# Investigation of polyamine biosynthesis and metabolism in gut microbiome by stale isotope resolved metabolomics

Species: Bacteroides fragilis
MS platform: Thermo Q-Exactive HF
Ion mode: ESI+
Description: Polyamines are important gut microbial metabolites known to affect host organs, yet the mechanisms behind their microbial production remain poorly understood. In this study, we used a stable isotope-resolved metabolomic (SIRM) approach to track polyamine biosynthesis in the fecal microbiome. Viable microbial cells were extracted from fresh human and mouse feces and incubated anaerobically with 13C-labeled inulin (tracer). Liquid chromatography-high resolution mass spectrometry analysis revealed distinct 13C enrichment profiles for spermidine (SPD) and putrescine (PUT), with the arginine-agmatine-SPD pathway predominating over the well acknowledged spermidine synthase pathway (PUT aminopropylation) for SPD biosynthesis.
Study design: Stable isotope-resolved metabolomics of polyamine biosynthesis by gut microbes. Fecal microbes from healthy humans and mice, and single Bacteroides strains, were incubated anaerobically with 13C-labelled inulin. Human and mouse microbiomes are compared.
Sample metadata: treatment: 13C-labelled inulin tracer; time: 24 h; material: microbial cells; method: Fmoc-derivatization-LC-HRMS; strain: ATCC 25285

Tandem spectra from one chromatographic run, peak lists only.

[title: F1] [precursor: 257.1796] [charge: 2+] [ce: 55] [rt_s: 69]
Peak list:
130.065/100.0
102.092/97.1
130.087/70.7
81.071/63.6
123.117/61.8
197.129/59.0
202.108/54.2
176.014/46.4
84.081/45.3
169.134/42.0
73.029/35.1
145.050/34.2
98.061/27.5
58.066/23.9
205.029/19.9
69.071/19.2
70.066/18.6
85.065/15.3
57.071/14.2
190.003/13.5
203.025/12.8
230.025/12.3
105.070/12.3
86.097/11.7
56.966/11.4
99.045/11.2
152.107/10.8
62.061/10.3
275.035/10.2
205.412/10.1
198.132/9.5
95.086/9.3
170.137/9.1
194.024/9.1
72.082/8.9
177.017/8.7
END

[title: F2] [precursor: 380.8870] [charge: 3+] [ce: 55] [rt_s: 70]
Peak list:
145.050/100.0
202.108/90.1
241.040/73.7
159.998/69.1
123.117/64.7
159.065/64.6
99.045/64.3
81.071/58.7
84.082/57.8
216.123/43.5
102.092/40.8
180.090/33.1
143.094/29.4
114.566/27.1
273.030/26.9
179.086/24.4
115.039/22.6
110.072/22.5
181.092/22.2
364.109/21.8
203.024/21.4
176.014/20.9
271.087/16.9
284.092/15.4
255.020/15.3
95.086/13.4
120.058/11.0
156.077/10.7
346.150/10.6
302.102/10.0
79.055/9.5
111.075/9.3
126.055/9.1
120.081/8.8
228.123/8.6
178.078/8.6
END

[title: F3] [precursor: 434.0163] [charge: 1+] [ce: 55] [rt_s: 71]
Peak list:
159.998/100.0
END

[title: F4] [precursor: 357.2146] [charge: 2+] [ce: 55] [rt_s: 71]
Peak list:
99.045/100.0
202.108/99.7
159.065/95.8
145.050/91.7
81.071/85.2
84.081/78.2
123.117/71.4
216.123/64.6
115.039/54.1
102.092/53.7
143.094/52.3
114.566/45.2
58.066/21.9
159.999/17.7
101.024/12.1
95.086/12.1
70.066/11.6
67.055/11.1
87.045/8.7
124.120/8.2
64.558/7.8
144.066/7.6
203.111/7.6
156.102/7.4
304.873/7.3
86.097/6.9
79.055/6.5
140.144/6.5
126.055/6.0
55.019/6.0
130.065/6.0
143.596/5.9
203.910/5.8
217.126/5.7
57.071/5.6
128.107/5.6
END

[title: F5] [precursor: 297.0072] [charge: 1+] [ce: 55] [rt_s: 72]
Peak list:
159.998/100.0
176.014/8.5
203.024/8.3
273.030/5.5
202.054/5.0
255.020/3.4
161.002/2.9
202.066/2.8
81.071/2.7
145.050/2.2
END

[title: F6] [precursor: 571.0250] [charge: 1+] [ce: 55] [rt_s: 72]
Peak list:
159.998/100.0
END

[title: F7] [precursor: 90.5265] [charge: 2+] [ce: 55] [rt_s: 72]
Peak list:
68.953/100.0
65.039/72.4
113.964/56.0
56.966/33.2
131.975/23.2
72.938/19.4
87.005/18.2
115.965/11.7
71.197/9.9
74.181/9.7
71.122/9.1
79.019/8.9
65.664/8.6
65.720/8.3
71.415/8.1
129.280/8.1
60.920/8.0
56.710/7.9
157.645/7.9
74.269/7.7
58.657/7.6
59.223/7.5
55.634/7.4
65.739/7.0
76.436/7.0
65.794/6.9
77.385/6.5
END

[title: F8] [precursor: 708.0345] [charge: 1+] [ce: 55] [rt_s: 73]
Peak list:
159.998/100.0
161.002/2.5
END

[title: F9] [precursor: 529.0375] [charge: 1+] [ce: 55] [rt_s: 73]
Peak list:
159.998/100.0
392.028/8.0
295.012/5.2
273.031/3.5
70.066/3.0
255.020/2.7
END

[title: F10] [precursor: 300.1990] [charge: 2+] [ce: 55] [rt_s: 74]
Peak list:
102.092/100.0
202.108/87.6
123.117/80.7
81.071/80.4
145.050/78.5
84.081/66.6
99.045/49.9
159.065/46.4
86.097/42.5
143.094/40.5
216.123/36.6
58.066/31.7
115.039/24.8
114.566/21.4
176.014/19.7
120.058/19.6
95.086/15.7
130.065/15.6
70.066/15.2
85.066/13.9
57.071/12.9
126.055/12.6
67.055/12.2
110.072/12.1
203.111/10.4
84.045/9.0
101.024/9.0
79.055/9.0
156.102/8.6
140.144/7.9
62.061/7.8
128.107/7.5
245.150/7.4
69.071/7.4
73.029/7.3
146.053/6.7
END

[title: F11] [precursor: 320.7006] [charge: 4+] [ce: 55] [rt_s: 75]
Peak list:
202.108/100.0
145.050/75.1
123.117/68.5
216.123/56.9
159.065/43.8
143.094/38.2
99.045/35.5
114.566/31.1
102.092/29.5
179.086/19.9
115.039/19.7
120.058/18.0
261.124/16.7
120.081/13.5
203.111/10.1
227.139/9.9
204.284/9.3
233.129/9.2
95.086/8.8
245.150/8.0
212.017/7.6
126.055/7.6
124.121/7.3
190.003/7.2
228.123/6.9
101.024/6.8
304.875/6.6
324.217/6.6
206.976/6.0
207.977/5.9
174.039/5.7
136.076/4.7
130.066/4.7
92.553/4.6
178.078/4.6
146.053/4.5
END

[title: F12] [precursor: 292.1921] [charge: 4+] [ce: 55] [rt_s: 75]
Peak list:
202.108/100.0
213.983/65.9
123.117/65.6
145.050/57.5
102.092/48.3
81.071/48.2
84.081/39.2
143.094/36.9
136.076/28.8
99.045/28.5
114.566/27.2
216.123/25.4
247.993/20.3
159.065/19.2
126.055/11.9
227.139/11.2
95.086/9.9
143.596/9.6
212.987/9.4
236.998/9.4
195.972/9.3
158.060/9.2
84.045/9.2
203.111/8.7
85.065/8.3
115.039/7.1
245.150/7.1
156.102/6.7
205.902/6.6
124.120/6.4
154.908/5.6
188.071/5.6
284.186/5.5
165.055/5.4
101.024/5.0
130.065/4.8
END

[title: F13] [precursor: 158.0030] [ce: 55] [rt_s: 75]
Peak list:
97.008/100.0
125.003/53.2
106.992/34.7
78.998/29.2
120.024/8.3
72.082/6.6
130.008/4.6
148.019/3.6
140.053/2.8
60.987/2.8
112.076/2.6
84.082/2.3
100.076/2.1
130.065/2.0
END

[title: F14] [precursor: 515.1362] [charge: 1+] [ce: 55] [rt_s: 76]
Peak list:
273.030/100.0
203.025/67.4
176.014/61.5
255.019/56.6
296.046/23.7
231.019/21.1
159.998/15.4
194.024/14.0
70.066/11.5
199.030/7.6
213.009/6.5
309.055/6.0
97.008/4.8
270.030/4.5
175.030/4.4
217.040/4.3
274.032/4.2
179.086/4.2
84.082/3.8
401.106/3.7
230.024/3.4
87.965/3.3
278.806/3.2
72.082/3.2
138.955/3.1
489.140/3.0
428.034/3.0
68.989/3.0
129.862/2.9
121.164/2.9
148.019/2.9
322.718/2.9
END

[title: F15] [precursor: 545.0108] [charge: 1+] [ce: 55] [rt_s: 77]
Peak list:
159.998/100.0
175.972/19.0
304.873/13.4
70.066/6.7
295.012/4.3
311.080/4.1
273.030/3.5
161.002/3.5
176.014/3.4
86.097/2.8
72.081/2.3
403.028/2.2
END

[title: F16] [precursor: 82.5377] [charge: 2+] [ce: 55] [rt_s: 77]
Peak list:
71.030/100.0
56.966/70.8
55.055/59.3
100.025/25.8
80.035/23.1
82.538/16.2
67.511/12.8
71.530/10.8
148.969/8.9
61.012/8.5
79.019/8.4
72.029/7.7
56.698/7.7
121.958/7.5
80.932/7.3
56.050/7.2
67.042/6.9
108.344/6.9
68.682/6.6
61.029/6.4
61.057/6.4
51.005/6.3
70.753/6.3
114.480/6.1
58.867/6.1
77.577/6.0
71.390/6.0
102.030/5.9
114.650/5.6
56.765/5.5
114.912/5.5
50.985/5.5
65.985/5.3
104.339/5.2
73.860/5.2
119.777/5.1
END

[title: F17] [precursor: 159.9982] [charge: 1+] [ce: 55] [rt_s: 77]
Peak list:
159.998/100.0
97.008/12.2
132.081/6.2
56.966/5.8
65.086/5.8
69.019/5.4
69.044/5.3
55.965/4.9
END

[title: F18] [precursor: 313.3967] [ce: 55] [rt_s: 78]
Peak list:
202.108/100.0
145.050/65.7
123.117/57.9
216.123/54.8
273.030/48.0
255.020/37.4
130.086/36.6
143.094/35.8
159.065/35.7
159.998/24.1
120.081/22.0
175.972/19.7
218.035/18.7
176.014/17.4
204.076/12.4
190.003/11.4
190.029/11.2
217.040/11.1
227.139/10.9
203.025/10.7
114.566/10.6
181.093/9.9
115.039/9.7
296.046/9.6
304.867/9.1
245.150/9.1
180.089/8.3
203.111/8.3
172.019/8.3
217.949/7.9
202.066/7.4
269.107/7.1
179.086/7.0
286.062/6.8
155.118/6.7
184.133/6.3
END

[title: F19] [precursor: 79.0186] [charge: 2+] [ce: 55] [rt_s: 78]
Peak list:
97.008/100.0
56.966/32.4
95.050/21.5
120.024/13.5
79.022/10.6
63.999/9.0
60.987/4.2
105.045/3.8
76.516/3.5
53.039/3.4
90.948/3.3
72.938/3.3
113.964/3.2
68.420/2.9
69.802/2.3
58.506/2.3
90.378/2.3
63.238/2.3
83.735/2.3
60.849/2.2
59.674/2.2
51.024/2.1
53.003/2.1
84.302/2.1
87.685/2.1
87.447/2.1
END

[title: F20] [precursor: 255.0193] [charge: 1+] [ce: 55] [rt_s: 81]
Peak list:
203.024/100.0
176.014/73.6
231.019/22.6
194.024/17.7
255.019/16.7
97.008/16.4
195.113/8.3
55.019/7.0
139.018/6.5
78.998/6.3
121.008/6.2
148.019/6.1
213.009/5.4
199.029/4.3
167.118/3.6
204.028/2.4
125.071/2.3
60.987/2.3
175.029/2.2
END

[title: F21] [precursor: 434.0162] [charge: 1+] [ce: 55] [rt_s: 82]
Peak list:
159.998/100.0
161.002/2.5
70.066/2.0
END

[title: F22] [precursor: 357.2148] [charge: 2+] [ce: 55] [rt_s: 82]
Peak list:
99.045/100.0
202.108/90.5
159.065/88.9
145.050/84.8
81.071/81.6
216.123/79.9
84.081/78.7
123.117/74.9
102.092/64.4
115.039/46.6
114.566/40.7
143.095/33.1
58.066/26.2
176.014/16.2
159.998/15.8
101.024/13.7
70.066/12.8
95.086/12.7
304.880/11.9
204.850/10.9
203.111/10.6
204.861/10.4
67.055/10.4
115.067/9.1
273.030/8.4
56.966/8.1
79.055/8.1
304.863/7.9
127.573/7.9
156.102/7.6
217.127/7.3
126.055/7.3
228.123/6.9
85.065/6.9
160.069/6.8
86.097/6.7
END

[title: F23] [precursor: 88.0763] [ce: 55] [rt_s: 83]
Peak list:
88.076/100.0
70.066/1.0
67.952/0.6
END

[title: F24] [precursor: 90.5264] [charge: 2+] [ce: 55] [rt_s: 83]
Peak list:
68.953/100.0
113.964/34.4
56.966/15.9
131.974/12.4
87.005/10.4
65.039/9.8
72.938/7.0
115.965/5.6
71.930/4.6
116.972/3.9
107.477/3.7
98.513/3.7
133.975/3.5
72.081/3.5
65.629/2.8
77.670/2.8
81.107/2.8
72.045/2.7
76.516/2.6
80.990/2.6
80.894/2.6
55.188/2.6
71.547/2.5
71.263/2.5
65.777/2.4
74.381/2.4
71.259/2.3
71.379/2.3
134.351/2.3
64.877/2.3
86.515/2.3
92.358/2.2
72.412/2.1
59.893/2.1
END

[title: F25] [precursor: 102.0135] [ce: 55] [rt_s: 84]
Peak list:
97.008/100.0
78.998/28.2
60.987/8.6
102.014/2.5
END

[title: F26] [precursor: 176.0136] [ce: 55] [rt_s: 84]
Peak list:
97.008/100.0
176.014/85.6
78.998/23.8
139.018/23.2
125.003/21.0
121.008/18.0
148.019/17.9
106.992/12.1
120.024/11.2
84.960/7.7
60.987/6.1
56.966/5.4
166.029/5.1
151.055/5.0
148.055/4.2
130.008/3.6
166.066/3.5
91.055/3.5
60.958/3.0
130.065/2.9
129.034/2.9
144.024/2.9
133.044/2.8
102.971/2.3
157.904/2.3
171.034/2.2
147.044/2.1
END

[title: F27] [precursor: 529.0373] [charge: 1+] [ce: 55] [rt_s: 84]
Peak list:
159.998/100.0
392.029/8.4
295.012/4.9
273.030/3.3
255.020/2.1
END

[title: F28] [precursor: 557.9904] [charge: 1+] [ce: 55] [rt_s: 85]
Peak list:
159.998/100.0
250.947/38.4
144.003/35.9
70.066/13.7
289.970/13.3
206.921/5.0
347.963/5.0
304.864/3.8
229.936/3.4
249.939/2.9
263.139/2.8
384.934/2.5
256.262/2.4
124.893/2.4
546.502/2.4
299.300/2.3
END

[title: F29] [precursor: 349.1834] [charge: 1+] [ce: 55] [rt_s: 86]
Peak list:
349.183/100.0
56.966/63.2
190.003/37.9
179.086/37.0
176.014/27.2
145.050/26.2
70.066/25.3
80.871/20.7
304.870/20.2
67.922/19.5
84.081/19.2
251.745/19.1
336.221/18.0
75.078/18.0
58.898/17.8
97.024/17.8
148.077/17.7
83.943/16.0
END

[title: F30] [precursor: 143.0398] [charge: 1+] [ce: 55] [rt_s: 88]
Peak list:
120.024/100.0
97.008/80.3
78.998/26.9
138.035/14.5
60.987/12.2
72.045/11.8
102.014/10.3
134.834/7.5
60.894/7.2
51.058/6.6
END

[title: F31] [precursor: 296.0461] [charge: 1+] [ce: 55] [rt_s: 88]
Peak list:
203.025/100.0
176.014/73.1
273.030/67.8
255.019/39.9
231.019/22.5
194.024/13.0
296.047/12.6
159.998/10.8
97.008/9.1
199.030/7.2
56.966/6.8
213.009/6.2
81.070/5.9
84.960/5.5
55.019/5.3
102.092/4.9
254.036/4.9
145.050/4.1
123.117/3.8
84.082/3.8
266.999/3.7
139.018/3.6
227.024/3.5
136.076/3.4
99.045/2.8
202.948/2.8
54.946/2.8
218.080/2.8
274.033/2.7
57.022/2.7
74.017/2.6
71.037/2.6
72.104/2.6
79.055/2.5
210.946/2.5
232.195/2.5
END

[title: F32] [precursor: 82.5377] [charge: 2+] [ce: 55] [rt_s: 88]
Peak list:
71.030/100.0
56.966/34.6
80.035/30.5
82.538/27.4
100.025/24.1
55.055/21.0
56.050/10.3
71.530/8.3
118.035/7.2
67.511/7.1
72.029/6.9
62.025/6.9
148.969/6.3
80.058/5.9
59.522/5.4
79.019/5.2
130.958/4.8
123.041/4.4
77.009/4.1
58.506/4.0
121.958/4.0
67.042/3.5
61.057/3.3
101.026/3.1
71.106/2.9
68.527/2.9
74.166/2.9
74.053/2.8
58.999/2.8
76.516/2.8
91.543/2.6
71.062/2.5
65.872/2.5
117.982/2.5
127.287/2.5
91.199/2.3
END

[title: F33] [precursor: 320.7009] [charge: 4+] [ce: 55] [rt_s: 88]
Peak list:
247.993/100.0
291.983/78.4
202.108/47.8
145.050/40.6
123.117/38.7
216.124/35.8
297.104/23.2
261.123/22.8
206.976/21.7
99.045/19.5
304.874/19.4
102.092/19.3
205.975/19.0
159.066/18.8
143.094/17.4
179.086/16.7
115.040/13.5
233.128/12.9
339.113/12.6
1043.195/12.6
190.004/12.3
1043.396/12.2
974.869/12.1
114.566/11.7
343.651/11.6
120.058/11.2
441.049/10.8
1152.483/10.7
99.209/10.0
271.737/10.0
715.916/9.7
1124.996/9.7
121.209/9.6
176.346/9.4
END

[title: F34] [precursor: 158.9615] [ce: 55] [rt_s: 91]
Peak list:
97.008/100.0
125.003/54.5
106.992/35.2
78.998/29.6
120.024/9.2
55.935/5.3
148.019/5.0
130.008/4.1
103.055/3.6
72.938/2.5
128.951/2.0
END

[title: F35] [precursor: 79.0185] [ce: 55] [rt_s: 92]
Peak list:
56.966/100.0
60.987/24.5
67.511/17.8
76.516/16.6
72.938/9.9
63.999/7.1
79.022/5.9
79.019/5.4
53.039/5.1
56.501/4.3
60.855/4.0
77.039/3.9
70.014/3.8
63.253/3.7
56.500/3.4
58.652/3.4
60.671/3.3
56.649/3.3
54.502/2.9
53.327/2.8
END

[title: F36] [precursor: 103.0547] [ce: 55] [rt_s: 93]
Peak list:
97.008/100.0
78.998/20.2
60.987/4.8
103.055/3.0
END

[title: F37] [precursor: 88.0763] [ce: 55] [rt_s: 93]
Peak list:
88.076/100.0
70.066/1.2
72.045/0.6
59.002/0.6
73.941/0.5
52.062/0.5
END

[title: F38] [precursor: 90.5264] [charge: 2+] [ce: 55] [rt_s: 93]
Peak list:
68.953/100.0
113.964/28.2
56.966/18.8
72.938/14.6
87.005/12.0
65.039/8.6
71.930/8.5
131.975/7.5
115.964/7.3
107.476/4.4
98.513/4.2
88.005/3.8
97.010/3.2
154.990/3.2
116.482/2.9
125.961/2.8
108.959/2.6
78.000/2.6
88.024/2.5
72.081/2.4
65.809/2.4
117.960/2.4
138.105/2.3
58.505/2.2
76.516/2.2
73.767/2.2
67.778/2.1
122.353/2.0
114.968/2.0
77.470/2.0
84.471/2.0
179.915/2.0
END

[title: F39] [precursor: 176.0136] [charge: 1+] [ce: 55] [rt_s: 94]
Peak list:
97.008/100.0
176.014/59.6
125.003/41.4
78.998/26.5
106.992/25.3
139.018/19.3
148.019/18.9
121.008/12.9
120.024/10.8
148.055/8.8
84.960/8.7
166.066/7.0
151.055/6.0
133.044/5.8
56.966/5.7
130.008/4.6
166.029/4.4
171.027/4.2
157.904/4.0
60.987/3.6
130.065/3.6
129.034/3.3
153.016/3.3
158.003/3.0
138.034/2.5
91.055/2.5
171.035/2.5
102.014/2.2
147.044/2.0
END

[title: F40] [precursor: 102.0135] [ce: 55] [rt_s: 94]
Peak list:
97.008/100.0
78.998/30.6
60.987/11.0
102.013/2.1
END
